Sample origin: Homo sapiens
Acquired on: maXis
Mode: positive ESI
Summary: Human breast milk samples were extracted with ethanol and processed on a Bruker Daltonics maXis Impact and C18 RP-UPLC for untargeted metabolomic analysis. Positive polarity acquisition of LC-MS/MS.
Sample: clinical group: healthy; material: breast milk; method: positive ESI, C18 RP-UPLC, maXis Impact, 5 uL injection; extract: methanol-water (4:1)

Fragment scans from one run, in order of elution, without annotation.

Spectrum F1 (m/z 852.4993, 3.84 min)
261.123:100 233.129:55 376.186:47 453.248:36 759.477:25 226.117:24 565.337:23 262.126:23 136.075:22 475.256:21 354.179:21 377.190:21 852.503:20 665.411:19 777.497:18 760.471:17 535.303:16 664.400:16 279.139:15 550.346:15 547.309:14 436.255:14

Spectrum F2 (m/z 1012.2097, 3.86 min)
243.108:100 372.149:64 735.906:46 598.324:45 729.398:45 485.238:45 763.416:44 132.078:44 298.174:41 280.164:39 426.236:33 448.232:31 735.418:30 577.304:28 333.064:28 183.150:28 522.815:27 567.286:27 645.338:27 931.994:27 316.191:27 169.130:25

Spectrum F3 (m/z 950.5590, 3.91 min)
950.560:100 261.123:91 376.185:89 233.129:85 762.480:66 712.932:43 354.177:38 663.404:30 377.190:29 453.245:25 136.074:24 552.323:23 762.966:22 355.041:19 713.429:19 663.897:17 664.403:17 226.118:16 475.248:16 608.377:16 279.135:15 262.129:13

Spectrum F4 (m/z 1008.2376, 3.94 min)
414.237:100 354.178:65 256.110:51 355.179:41 453.246:40 218.114:38 415.237:34 663.398:28 899.028:27 899.539:27 552.318:27 799.946:27 613.849:26 900.032:26 325.186:23 849.492:23 850.492:23 200.103:23 226.122:22 965.547:20 425.259:20 849.992:20

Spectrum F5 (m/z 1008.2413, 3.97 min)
414.235:100 355.178:82 453.243:65 226.118:62 354.178:53 200.105:44 218.111:41 899.036:39 899.531:36 849.978:33 613.865:32 256.106:28 900.026:24 201.088:23 325.184:23 663.410:22 850.494:21 648.443:19 373.186:19 800.460:18 552.316:18 873.558:17

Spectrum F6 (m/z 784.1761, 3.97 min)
243.108:100 372.152:88 280.165:86 183.149:76 205.118:66 485.236:49 169.132:47 252.109:47 136.077:42 226.083:41 598.315:41 448.232:40 282.180:38 464.228:36 211.145:36 729.400:35 644.835:35 701.378:34 230.111:33 365.203:29 197.126:29 379.172:29

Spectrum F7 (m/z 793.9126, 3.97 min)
243.107:100 372.151:62 226.080:58 183.149:56 132.075:36 110.071:34 296.086:34 205.116:30 215.138:29 338.097:28 415.259:26 485.234:24 199.179:23 169.132:22 211.145:22 298.174:22 356.215:21 468.227:21 336.166:21 423.185:20 184.069:19 215.117:19

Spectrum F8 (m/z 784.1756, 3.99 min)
243.108:100 372.152:78 280.165:74 169.133:58 226.086:57 132.076:56 183.149:53 448.230:50 485.232:47 365.207:47 729.397:46 205.116:45 464.221:45 110.072:42 211.144:37 355.126:37 282.182:36 197.129:34 252.108:33 644.838:30 136.076:29 598.318:29

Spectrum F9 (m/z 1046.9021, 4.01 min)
243.109:100 372.150:85 280.164:53 485.233:52 784.939:47 298.174:46 862.482:45 572.330:43 598.319:42 169.133:40 701.379:37 197.129:37 782.910:36 644.833:34 426.233:34 448.223:29 825.451:28 785.441:26 252.112:26 645.338:25 701.878:23 729.405:23

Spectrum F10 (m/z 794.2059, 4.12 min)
660.345:100 226.119:79 354.176:63 661.345:46 226.152:34 759.411:33 383.203:32 323.177:29 198.122:20 648.444:17 115.085:16 200.141:15 453.240:14 550.338:13 211.144:13 764.428:13 239.113:12 438.308:12 183.151:11 340.195:11 731.391:11 339.199:11

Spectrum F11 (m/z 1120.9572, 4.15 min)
784.942:100 785.448:89 199.179:85 729.409:83 227.175:82 572.332:79 862.475:77 572.830:77 426.236:76 298.176:75 205.120:68 169.131:68 598.321:67 896.001:66 280.169:66 485.237:63 711.406:61 341.218:61 757.918:60 933.522:59 448.228:59 315.203:57

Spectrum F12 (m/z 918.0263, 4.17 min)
354.178:100 226.117:76 414.234:47 211.144:38 218.113:34 201.087:32 323.172:29 436.255:27 183.148:27 243.143:24 552.317:20 200.101:20 198.124:20 415.239:19 453.250:18 228.132:16 226.152:16 355.183:15 873.562:15 325.187:15 233.131:14 613.836:14

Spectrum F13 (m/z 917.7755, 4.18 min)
354.176:100 226.117:89 414.233:63 183.150:43 211.143:41 218.115:40 200.103:35 323.172:35 436.255:31 453.244:29 325.192:24 201.089:24 226.153:23 243.147:22 782.127:20 415.241:20 355.182:20 873.556:19 326.186:19 198.121:17 749.102:17 169.133:16

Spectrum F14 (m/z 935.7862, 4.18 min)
354.178:100 226.119:87 414.234:85 889.528:59 323.172:49 218.113:39 890.026:32 198.121:30 243.146:26 200.104:25 905.487:25 453.246:25 233.128:22 226.157:21 711.403:20 325.188:19 648.446:18 355.181:18 784.953:18 906.478:17 552.323:17 784.445:16

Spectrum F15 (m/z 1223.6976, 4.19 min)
1223.705:100 211.145:60 183.148:38 414.234:30 323.174:28 436.260:26 226.117:23 325.225:21 218.114:18 1018.576:15 184.147:13 204.084:12 647.390:12 451.274:11 415.243:11 663.423:10 308.198:10 115.086:10 1019.592:10 550.342:9 889.012:9 228.140:9

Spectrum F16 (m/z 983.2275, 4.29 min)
244.130:100 504.247:33 147.074:14 245.131:13 453.247:12 211.145:10 436.254:9 354.179:9 603.311:8 408.261:7 505.244:6 183.152:6 808.457:5 782.117:5 325.229:5 604.325:5 533.323:5 812.470:5 437.251:5 101.070:5 841.481:4 946.067:4

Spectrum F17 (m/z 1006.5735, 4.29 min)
244.130:100 323.174:20 504.248:19 226.116:8 354.180:8 245.132:8 505.250:8 552.315:7 762.462:7 147.075:7 436.207:6 183.146:6 727.916:6 906.494:5 436.285:5 452.210:5 808.407:5 453.239:5 683.140:5 861.883:5 969.051:5 358.203:5

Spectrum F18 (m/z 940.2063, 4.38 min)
261.122:100 376.187:82 233.127:78 354.179:45 226.120:37 453.246:29 436.253:23 377.187:21 243.144:20 279.135:20 262.126:18 552.319:18 211.145:16 748.766:14 323.173:13 572.832:12 197.128:12 873.555:11 204.086:11 327.204:10 325.221:10 475.261:10

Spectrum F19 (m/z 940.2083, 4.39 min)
261.123:100 376.188:84 233.128:54 354.179:41 226.120:33 279.133:23 211.142:21 183.151:19 323.174:19 377.190:18 453.247:18 436.253:13 355.176:13 360.190:10 552.322:9 648.455:9 116.071:9 663.389:9 832.460:8 475.259:8 613.867:8 198.122:8

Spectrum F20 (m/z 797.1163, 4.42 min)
345.177:100 226.117:71 251.152:30 223.156:21 183.149:19 227.116:18 436.252:18 505.307:17 323.167:16 346.180:15 671.422:15 198.122:13 231.099:13 780.432:13 461.284:12 674.436:12 437.259:11 327.160:10 711.414:10 604.372:10 755.430:9 211.140:9

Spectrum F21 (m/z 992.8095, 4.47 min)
169.132:100 280.166:98 197.127:97 572.330:71 862.472:63 325.184:62 495.290:59 298.175:55 603.345:53 136.075:51 572.836:50 721.463:49 426.235:48 729.402:47 413.731:47 205.117:44 408.225:44 211.144:43 448.231:41 282.180:40 183.148:38 365.204:37

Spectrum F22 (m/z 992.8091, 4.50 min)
197.129:100 169.133:87 325.186:86 280.164:82 572.330:81 426.233:79 862.476:71 298.176:70 183.149:64 608.377:63 729.403:62 136.076:56 205.118:55 572.828:50 396.223:49 211.144:45 603.347:45 509.309:44 415.254:43 495.292:43 721.459:42 230.113:39

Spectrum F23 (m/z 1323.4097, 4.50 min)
1323.414:100 495.293:25 325.190:24 197.128:24 366.140:21 424.259:21 608.377:20 721.455:19 204.089:18 396.220:17 862.476:14 509.307:13 609.382:12 1143.633:11 622.391:11 834.543:10 415.256:10 863.475:9 138.056:8 866.961:8 784.944:7 496.297:7

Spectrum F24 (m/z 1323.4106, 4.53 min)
366.142:100 1323.414:95 204.087:74 274.091:63 138.055:57 721.466:36 862.486:33 168.064:29 186.077:28 509.305:28 396.221:27 292.104:26 326.186:25 1143.649:25 424.256:24 197.128:24 367.144:23 834.553:23 126.058:21 608.371:21 495.293:21 213.157:20

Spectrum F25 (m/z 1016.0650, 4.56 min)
396.222:100 325.189:96 169.133:88 509.309:51 183.149:44 197.127:42 862.473:39 136.075:35 572.336:32 211.144:30 205.118:28 230.113:27 622.389:25 679.409:23 280.163:23 973.287:23 415.256:22 572.832:22 143.118:22 666.353:20 577.309:19 282.175:19

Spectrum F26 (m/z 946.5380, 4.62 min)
354.177:100 183.149:70 211.144:66 226.118:61 310.212:53 185.166:50 453.243:49 213.159:48 552.319:42 280.165:42 205.117:40 862.477:37 197.128:33 448.231:31 325.187:29 169.133:29 564.313:29 729.407:28 252.110:26 227.122:26 233.128:25 243.108:24

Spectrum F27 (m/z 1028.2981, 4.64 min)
354.177:100 226.119:90 890.023:76 889.518:61 205.118:44 323.173:43 862.476:43 453.249:41 905.487:40 243.145:38 604.334:37 890.518:36 157.133:36 211.144:35 183.148:33 572.329:33 744.426:31 648.447:30 784.948:29 169.134:29 711.401:29 280.166:28

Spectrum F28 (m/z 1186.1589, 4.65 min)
226.118:100 1143.650:57 211.145:45 572.326:39 426.240:39 169.135:36 436.253:34 729.405:33 354.176:33 183.151:29 784.943:28 197.130:26 453.244:26 204.084:26 323.170:24 1144.656:24 230.113:23 480.316:23 443.233:22 280.164:22 410.233:21 212.147:21

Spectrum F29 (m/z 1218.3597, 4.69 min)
1143.648:100 1144.663:52 185.130:51 226.119:49 785.444:48 354.178:47 323.170:44 784.936:42 426.234:39 197.128:39 572.326:36 169.133:35 282.181:35 211.143:33 298.178:32 862.472:32 863.474:31 572.827:29 226.158:28 889.520:24 243.144:24 729.407:24

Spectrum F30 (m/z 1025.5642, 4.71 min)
345.178:100 226.117:94 436.254:34 354.175:31 211.146:30 183.149:26 169.132:22 889.519:22 198.123:21 890.006:18 780.417:17 784.455:17 226.154:16 408.255:15 328.156:15 437.254:14 323.171:13 227.121:13 230.111:13 555.317:13 136.077:12 327.171:12

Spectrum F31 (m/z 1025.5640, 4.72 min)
345.179:100 226.119:87 169.131:33 436.255:27 323.176:22 211.143:21 227.119:18 346.172:17 354.178:17 115.087:16 183.148:15 197.128:14 325.189:14 198.121:14 697.363:13 889.520:12 464.228:11 552.306:11 555.306:11 452.283:11 729.401:11 231.104:11

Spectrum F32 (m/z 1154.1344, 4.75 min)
410.239:100 268.165:62 211.145:58 282.181:56 367.232:54 226.122:52 1071.567:43 480.319:41 169.097:37 566.330:36 439.253:35 183.151:34 578.297:34 453.243:33 1072.071:33 229.118:31 438.237:28 1016.544:27 299.209:27 1128.606:26 1072.562:26 452.321:24

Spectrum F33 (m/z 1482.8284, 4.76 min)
511.288:100 825.422:89 226.116:78 327.168:72 624.367:67 1260.682:65 1261.678:57 808.401:53 1050.534:48 309.157:47 862.478:45 942.518:45 943.024:43 422.244:41 886.477:40 1143.661:38 436.256:38 512.284:37 885.981:37 183.150:34 323.172:33 625.370:33

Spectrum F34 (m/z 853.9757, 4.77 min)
226.120:100 211.143:59 507.228:59 217.133:48 183.148:44 326.208:36 245.125:29 198.124:27 341.142:27 120.083:22 815.778:21 845.422:20 816.114:20 169.136:18 310.207:18 129.104:17 527.321:16 328.172:16 732.347:16 155.121:15 218.134:15 110.069:14

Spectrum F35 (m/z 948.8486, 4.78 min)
268.128:100 226.118:88 286.138:70 211.146:53 948.849:51 399.223:48 183.147:44 381.215:37 371.233:35 507.219:31 326.206:27 353.219:27 185.091:21 269.131:21 157.098:20 382.220:20 339.203:18 217.132:18 354.173:17 439.289:17 242.112:16 86.098:16

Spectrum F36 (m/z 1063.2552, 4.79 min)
345.178:100 226.117:64 436.254:33 346.182:25 183.149:24 198.124:23 268.169:22 437.249:15 211.144:13 227.123:13 141.102:13 793.903:13 367.240:11 333.157:11 697.360:11 323.175:11 780.421:11 339.201:10 183.076:10 197.128:10 226.152:9 200.099:8

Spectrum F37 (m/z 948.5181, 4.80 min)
286.142:100 268.127:94 948.511:54 381.218:53 211.144:50 226.117:47 183.148:31 507.224:30 371.233:29 110.069:23 399.222:22 115.087:22 245.130:21 217.131:20 198.125:19 327.212:18 339.202:18 116.070:16 242.116:16 185.091:16 326.201:15 354.173:15

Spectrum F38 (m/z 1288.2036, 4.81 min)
345.175:100 226.118:87 410.240:54 938.987:43 340.162:36 436.249:30 183.149:27 346.177:26 367.234:26 204.086:25 566.337:25 366.138:25 282.179:24 846.446:22 480.317:22 1136.624:22 939.491:21 453.245:21 555.312:21 1288.200:20 198.127:20 938.484:20

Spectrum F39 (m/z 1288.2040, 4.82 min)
226.119:100 345.176:68 410.237:58 367.235:49 340.160:46 268.168:40 186.079:37 323.172:29 480.319:28 282.182:26 938.487:25 211.139:25 436.261:25 346.175:23 846.439:22 776.457:22 697.367:22 327.169:20 555.308:20 411.243:19 310.206:19 169.133:18

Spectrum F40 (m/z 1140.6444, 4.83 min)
226.118:100 323.171:50 511.289:42 624.373:41 354.180:38 625.380:33 1051.592:32 436.261:28 183.150:26 453.241:25 309.154:25 355.234:25 197.132:24 327.163:23 211.145:22 697.368:21 280.166:21 440.246:18 198.121:18 862.477:18 426.234:17 638.848:17

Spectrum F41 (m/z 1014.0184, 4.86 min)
226.117:100 323.174:36 511.284:31 354.175:26 211.144:24 624.380:23 436.252:21 355.232:19 697.364:18 604.346:17 280.163:17 598.302:17 198.125:16 309.157:16 183.149:16 110.072:15 453.246:15 744.434:15 729.406:14 933.513:14 663.404:14 227.122:13

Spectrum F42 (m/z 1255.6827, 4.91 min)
226.119:100 410.241:91 268.166:65 211.144:57 340.163:47 453.244:43 367.237:39 282.179:34 183.148:34 169.097:32 523.325:30 204.085:30 566.324:30 436.258:29 437.224:27 245.128:27 480.320:27 938.480:25 198.125:25 1072.061:21 677.408:20 84.045:19

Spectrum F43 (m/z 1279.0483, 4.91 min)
226.117:100 211.143:59 410.238:49 268.166:41 183.148:40 366.136:31 204.088:31 198.125:30 323.169:28 480.314:25 436.251:25 578.321:20 349.186:19 327.165:19 453.253:18 697.366:18 339.241:17 1144.658:16 227.122:16 367.233:16 340.183:16 396.219:16

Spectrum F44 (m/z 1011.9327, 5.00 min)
226.119:100 183.150:50 211.144:40 198.124:28 323.170:28 436.254:28 327.168:19 624.372:19 354.177:19 227.121:19 367.238:19 136.074:18 453.243:18 566.329:17 245.129:16 217.133:16 465.214:16 309.156:16 340.160:16 598.305:16 204.086:15 226.153:15

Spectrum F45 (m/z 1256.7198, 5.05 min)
226.120:100 211.143:40 367.233:40 436.255:32 183.151:30 323.175:29 473.243:26 566.322:26 268.166:24 410.237:23 204.086:21 713.403:20 480.314:19 453.247:19 227.122:19 408.255:19 282.183:18 1144.642:18 344.195:17 261.122:17 217.131:16 470.255:14

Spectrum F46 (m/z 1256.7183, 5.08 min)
226.118:100 211.144:58 183.148:52 410.242:47 473.239:33 227.121:32 367.232:32 422.242:28 323.172:26 436.259:22 566.326:22 217.137:22 324.230:21 598.309:21 198.122:21 511.284:20 204.087:20 169.132:19 578.311:19 138.052:19 339.244:19 340.163:18

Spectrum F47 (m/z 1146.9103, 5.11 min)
226.119:100 211.144:54 183.150:46 436.256:45 624.367:29 198.123:29 323.170:27 598.301:24 203.121:23 511.288:22 327.165:21 1143.640:21 410.241:20 470.244:19 453.248:18 155.119:18 1144.665:18 169.133:18 197.130:17 1059.619:16 437.260:16 697.371:16

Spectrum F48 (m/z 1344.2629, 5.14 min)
226.119:100 436.256:52 268.165:37 624.364:35 410.240:33 211.144:28 183.150:28 367.233:25 480.317:25 1143.638:25 323.169:23 911.504:23 566.328:22 169.132:21 511.290:21 1059.610:20 327.167:20 453.247:19 437.258:17 473.236:17 438.230:17 169.094:16

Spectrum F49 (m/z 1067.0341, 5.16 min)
226.118:100 183.149:43 211.143:42 436.254:29 410.240:25 198.124:24 323.173:22 354.176:21 268.165:21 624.371:20 169.132:19 566.329:17 453.243:15 197.131:14 511.288:14 282.181:14 598.303:14 227.121:13 480.321:13 340.163:12 367.234:12 889.546:12

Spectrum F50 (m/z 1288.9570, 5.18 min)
226.119:100 183.151:41 410.240:39 436.251:35 453.244:32 911.499:30 345.171:29 480.316:27 1074.559:26 282.178:25 268.164:25 523.322:24 566.331:23 367.233:23 340.162:23 211.143:22 169.097:22 169.132:21 578.294:21 912.512:21 198.123:19 323.169:18

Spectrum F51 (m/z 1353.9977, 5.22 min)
226.118:100 436.253:60 410.240:51 183.151:45 268.166:36 211.143:36 453.246:35 367.231:32 911.498:31 323.171:27 566.332:27 549.330:26 480.314:24 169.097:24 198.127:23 465.209:23 1143.649:22 363.171:21 624.372:21 473.241:20 169.135:18 1059.615:17

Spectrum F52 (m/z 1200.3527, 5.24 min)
226.119:100 436.254:46 211.144:28 183.148:24 367.232:22 410.240:20 453.239:20 473.238:20 323.170:20 911.495:17 624.371:16 268.162:16 511.286:15 282.182:14 422.237:14 578.286:13 1144.654:13 327.162:12 946.535:12 598.304:12 1143.649:12 480.321:12

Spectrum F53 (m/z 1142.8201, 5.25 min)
226.117:100 211.144:46 323.172:35 198.126:31 183.150:30 453.244:29 367.235:28 340.162:22 566.328:21 169.097:21 268.170:21 282.178:20 136.074:19 318.144:18 473.240:18 227.178:18 511.284:17 436.249:16 169.134:16 327.166:16 784.946:15 120.082:14

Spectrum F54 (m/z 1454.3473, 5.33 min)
226.118:100 436.251:49 211.144:45 410.237:37 480.320:36 323.172:36 549.335:35 911.499:33 268.164:33 437.256:31 282.181:29 438.219:29 1074.549:28 183.150:26 1408.191:26 511.278:25 205.117:24 566.326:21 198.127:20 1407.986:20 677.403:20 339.199:20

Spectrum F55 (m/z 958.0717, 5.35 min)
226.118:100 211.144:50 183.150:42 453.244:27 197.128:22 198.124:21 217.132:20 340.165:19 323.173:19 227.100:18 354.176:17 436.249:17 233.128:17 624.371:17 110.073:16 169.131:16 344.191:15 339.200:15 268.163:14 367.233:14 325.189:14 578.306:13

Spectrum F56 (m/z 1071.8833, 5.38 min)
226.119:100 211.145:51 183.149:44 436.252:35 323.173:25 354.177:24 410.247:24 624.373:23 198.124:23 453.242:22 862.474:19 339.207:19 598.309:18 120.079:16 115.088:16 233.127:15 367.231:15 169.130:15 473.243:15 226.156:14 197.130:13 327.167:13

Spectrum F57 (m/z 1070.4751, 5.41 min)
226.118:100 211.145:62 183.150:51 169.133:46 436.256:42 507.221:40 323.175:38 624.372:29 268.165:28 437.219:27 862.488:26 453.250:26 115.084:25 226.155:25 198.122:25 340.163:24 354.180:24 566.327:23 410.242:23 227.123:22 217.131:21 511.285:21

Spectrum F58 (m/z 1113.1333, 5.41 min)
226.118:100 183.149:60 211.144:52 436.257:36 453.245:30 367.231:30 268.166:28 354.177:23 410.242:22 227.120:22 624.368:21 911.499:21 480.315:20 245.128:20 325.189:19 323.172:18 233.128:18 197.128:17 473.242:16 511.289:16 327.165:15 198.122:15

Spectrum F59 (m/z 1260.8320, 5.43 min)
226.118:100 268.161:39 211.143:35 410.245:33 436.261:26 453.241:25 340.162:24 183.150:24 1143.635:22 911.495:19 566.339:18 598.305:16 511.293:15 578.296:15 624.367:14 1074.558:14 367.228:12 282.176:12 712.404:12 261.125:11 572.824:11 169.094:11

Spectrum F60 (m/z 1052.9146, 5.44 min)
226.118:100 183.149:46 211.144:41 436.252:31 339.202:23 410.238:22 323.169:22 198.124:21 169.133:20 217.134:20 453.241:20 233.126:19 227.118:18 566.329:18 245.129:17 470.245:17 340.188:16 367.229:16 282.174:14 624.374:14 268.165:14 437.257:14

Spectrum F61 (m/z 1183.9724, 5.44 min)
226.117:100 183.150:52 436.255:40 268.164:35 211.143:34 198.123:29 354.172:24 453.240:22 169.099:22 566.339:22 367.233:19 1143.637:19 340.158:19 226.159:18 282.179:17 410.238:17 470.242:17 1144.641:16 624.364:16 598.307:16 197.128:15 323.169:15

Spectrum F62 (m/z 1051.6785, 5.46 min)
226.118:100 211.144:47 183.149:34 453.244:26 268.164:25 566.326:24 410.240:22 323.171:20 227.116:18 507.222:16 354.175:15 862.480:15 339.237:15 533.311:14 624.370:14 436.254:13 776.460:13 169.096:13 101.070:13 340.162:12 367.229:12 578.303:12

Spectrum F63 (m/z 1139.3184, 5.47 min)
226.117:100 183.151:50 211.144:40 282.182:31 323.170:27 511.289:25 169.132:24 367.229:21 578.294:20 299.210:20 422.240:20 227.120:20 233.130:18 436.250:17 226.154:16 110.072:16 201.141:16 198.122:16 410.243:15 354.173:15 408.262:15 566.325:15
